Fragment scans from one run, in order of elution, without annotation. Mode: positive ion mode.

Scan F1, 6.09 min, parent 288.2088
96.045/5
134.062/4
146.065/8
147.069/5
155.069/4
160.074/5
162.053/4
172.076/12
175.066/70
176.076/6
184.074/10
186.059/46
187.060/12
188.074/31
189.079/8
196.078/4
202.093/5
286.181/100

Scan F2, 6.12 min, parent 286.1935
93.058/6
130.066/8
132.049/7
144.042/5
146.062/16
147.068/10
159.071/6
172.076/5
174.058/9
175.063/65
176.072/27
178.038/5
182.066/7
186.058/100
187.063/17
188.070/25
189.082/7
190.082/5
198.098/6
202.093/9
204.102/5
270.185/6

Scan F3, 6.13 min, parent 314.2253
118.069/26
146.061/38
159.071/24
172.076/17
174.058/26
175.064/55
186.051/49
188.074/100
189.073/43
190.101/18
191.050/25
200.079/28
215.081/17
216.111/22
224.101/24
226.157/16
272.203/17
296.333/17
297.336/15
298.219/18
312.366/43

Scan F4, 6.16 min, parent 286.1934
146.061/8
147.070/23
148.078/7
157.052/6
159.057/8
172.081/6
174.054/18
175.066/100
176.068/7
184.077/17
186.058/96
187.062/12
188.072/21
198.100/11
200.072/28
201.079/8
202.086/11
210.072/6
214.088/11
242.120/7
245.164/6
270.193/8

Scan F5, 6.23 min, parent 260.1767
94.063/10
104.051/17
119.075/11
133.053/13
146.060/12
147.067/22
172.084/11
173.081/13
175.063/100
176.066/13
186.061/9
188.066/37
258.154/37

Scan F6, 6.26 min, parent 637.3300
83.050/8
141.072/5
147.119/23
239.052/9
260.999/5
295.117/7
337.026/73
338.032/7
393.087/40
394.085/11
413.053/7
469.121/9
525.183/43
526.183/4
581.244/100
582.242/30
583.256/8
634.057/4

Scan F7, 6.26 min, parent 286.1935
132.048/7
146.065/7
159.071/6
160.037/6
174.064/12
175.066/59
176.070/18
177.070/7
183.074/8
184.084/7
186.058/100
187.063/7
188.071/23
198.095/7
200.083/6
201.089/10
202.089/14
215.119/7
231.120/7
243.123/6
257.133/6
278.789/14

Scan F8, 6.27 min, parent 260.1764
133.060/20
147.071/36
158.060/23
159.067/21
160.078/17
162.051/22
174.047/26
175.062/100
176.077/26
186.056/26
190.091/26
191.949/15
198.064/15

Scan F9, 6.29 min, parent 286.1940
120.044/6
144.057/5
146.063/9
147.069/10
162.060/6
172.080/7
173.148/6
174.064/15
175.067/86
176.066/16
184.076/7
186.058/100
187.067/9
188.072/32
189.081/13
200.073/11
201.098/4
202.085/9
216.102/5
221.134/5
226.090/6
272.199/9

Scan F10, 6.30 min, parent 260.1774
103.059/12
104.058/11
146.061/12
147.072/12
159.071/12
175.065/100
176.072/25
186.053/14
188.067/8
204.102/9
258.167/12

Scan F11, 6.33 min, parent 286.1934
128.069/9
146.061/15
147.072/19
157.084/7
159.071/12
160.078/8
164.062/11
171.091/8
172.076/7
174.063/19
175.065/99
184.080/15
186.058/100
187.063/26
188.073/31
192.065/8
198.098/13
199.061/9
200.073/19
201.084/12
204.102/8
273.211/8

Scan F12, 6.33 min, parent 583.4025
151.189/22
187.063/21
190.074/19
211.127/18
214.083/17
239.166/33
270.191/26
282.291/26
296.198/20
298.231/16
313.095/24
314.212/16
322.217/17
325.210/20
385.230/46
386.226/26
387.199/23
424.324/17
437.320/100
438.318/30
507.313/16
541.284/20

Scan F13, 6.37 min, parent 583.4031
169.059/10
239.158/39
255.144/10
267.185/13
268.206/18
286.180/21
288.200/15
301.206/11
313.097/15
324.290/11
341.135/10
357.194/14
368.356/19
371.151/10
385.221/100
386.224/19
387.198/11
413.264/13
437.327/78
438.328/14
466.272/10
517.063/12

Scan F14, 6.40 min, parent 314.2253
132.048/33
158.068/22
159.071/62
166.158/25
172.081/40
174.055/40
175.064/100
177.070/29
184.076/21
186.062/80
188.074/26
189.090/60
228.155/29
286.180/26
296.329/28
312.204/23

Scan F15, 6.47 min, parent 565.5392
93.077/12
95.088/11
97.104/12
109.104/18
121.108/21
135.123/33
153.128/18
159.039/11
177.166/14
224.203/13
247.248/42
248.252/16
249.253/12
265.259/100
266.259/20
285.211/14
294.065/90
295.074/14
298.230/15
311.282/13
335.181/12
368.361/19

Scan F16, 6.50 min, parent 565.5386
81.073/10
93.077/19
97.076/12
125.108/12
135.117/15
149.136/27
151.153/9
152.155/10
153.133/17
163.147/12
167.146/22
191.186/9
223.210/10
247.246/41
248.247/12
265.259/100
266.258/21
267.008/9
283.264/23
294.064/53
529.508/9
530.494/10

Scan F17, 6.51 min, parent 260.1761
147.072/32
156.087/14
162.052/26
175.067/100
176.072/42
186.062/32
188.075/47
189.082/17
200.079/18
201.081/19
258.147/17

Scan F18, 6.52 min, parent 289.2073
146.064/12
147.068/40
159.070/7
167.072/11
175.067/100
176.064/31
186.059/67
188.072/41
189.078/11
190.079/14
200.070/13
201.081/13
202.090/23
215.100/10
272.199/17
286.180/58
287.186/84

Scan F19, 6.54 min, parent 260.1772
91.058/15
104.051/10
118.069/8
146.061/29
147.067/9
158.060/9
159.078/9
160.110/8
162.051/10
172.072/9
174.063/7
175.068/100
176.068/22
186.055/22
187.054/9
188.077/18
200.115/11
202.094/11
213.123/8
258.150/10

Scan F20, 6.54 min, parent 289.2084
117.073/9
131.068/9
146.058/12
147.068/11
158.068/15
159.068/16
160.078/6
162.059/7
172.076/6
175.066/100
176.072/10
186.052/46
187.057/34
188.072/13
189.077/8
200.106/5
202.096/5
244.118/11
284.157/10
286.185/50
286.828/6
287.183/71

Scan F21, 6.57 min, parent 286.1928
81.985/5
118.068/4
130.065/6
143.064/6
146.063/19
147.071/8
157.051/7
172.076/13
174.066/5
175.066/61
176.067/12
184.079/5
186.057/100
187.061/13
188.072/27
189.081/20
190.082/6
200.069/11
201.073/5
202.087/8
213.076/5
226.128/8

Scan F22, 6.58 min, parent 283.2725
81.070/16
117.073/10
146.064/11
171.016/11
172.168/20
174.055/12
180.076/18
186.056/100
188.069/26
198.091/16
202.094/22
203.101/13
214.091/14

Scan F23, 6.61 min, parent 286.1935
118.069/5
146.064/16
147.068/8
158.068/5
159.069/6
174.057/21
175.066/100
184.076/10
186.059/97
187.061/22
188.071/28
189.073/6
199.103/4
200.079/10
201.084/6
202.088/7
202.167/5
203.101/4
244.178/6
270.194/4

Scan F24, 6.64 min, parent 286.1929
115.062/6
146.061/43
147.069/13
158.064/6
159.070/11
160.078/5
161.047/5
162.056/7
167.072/5
172.085/5
174.058/5
175.066/74
184.083/14
186.057/100
187.059/10
188.073/19
189.073/10
198.091/6
200.075/16
201.078/10
202.084/19
214.092/8

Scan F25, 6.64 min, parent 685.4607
123.129/65
139.075/73
168.020/71
190.038/65
243.939/100
244.138/79
261.176/71
288.201/94
476.318/65
480.096/71
683.598/47

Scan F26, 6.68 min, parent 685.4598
168.007/72
183.126/61
238.061/58
283.255/69
288.200/61
311.310/100
326.290/92
343.305/58
384.144/56
440.201/78
495.282/56
496.268/92
497.284/72
515.354/53
516.483/64
540.927/75
551.309/56
553.342/61
572.536/67

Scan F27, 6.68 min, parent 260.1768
116.048/11
119.075/12
132.048/18
146.060/37
147.067/19
154.079/15
174.055/12
175.065/100
186.058/20
188.077/52
189.073/23
258.259/12

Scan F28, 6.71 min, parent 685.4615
188.111/80
216.918/76
229.129/57
260.168/41
274.180/48
290.891/43
300.193/41
311.282/54
347.190/52
354.809/57
383.134/76
424.229/70
442.874/80
496.282/65
497.228/43
552.344/100
557.704/63
608.387/50
609.387/46
665.463/48
666.450/41

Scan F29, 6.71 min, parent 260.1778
104.051/14
146.065/31
147.080/41
159.070/14
175.066/100
176.068/25
186.053/35
188.076/33
189.073/10
198.092/18
200.115/13
202.086/14

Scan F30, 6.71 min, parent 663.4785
175.032/16
210.055/14
255.858/12
286.183/28
301.155/9
307.102/8
327.086/23
383.144/32
384.109/8
439.205/89
440.211/28
494.933/6
495.271/100
496.256/19
497.257/9
498.267/10
551.339/59
552.303/9
553.333/9
607.402/25
608.400/13
661.484/12

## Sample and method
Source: Pseudomonas aeruginosa
MS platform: microTOF LC
This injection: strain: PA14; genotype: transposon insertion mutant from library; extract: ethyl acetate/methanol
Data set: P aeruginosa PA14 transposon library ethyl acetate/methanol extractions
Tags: proteomics
Repository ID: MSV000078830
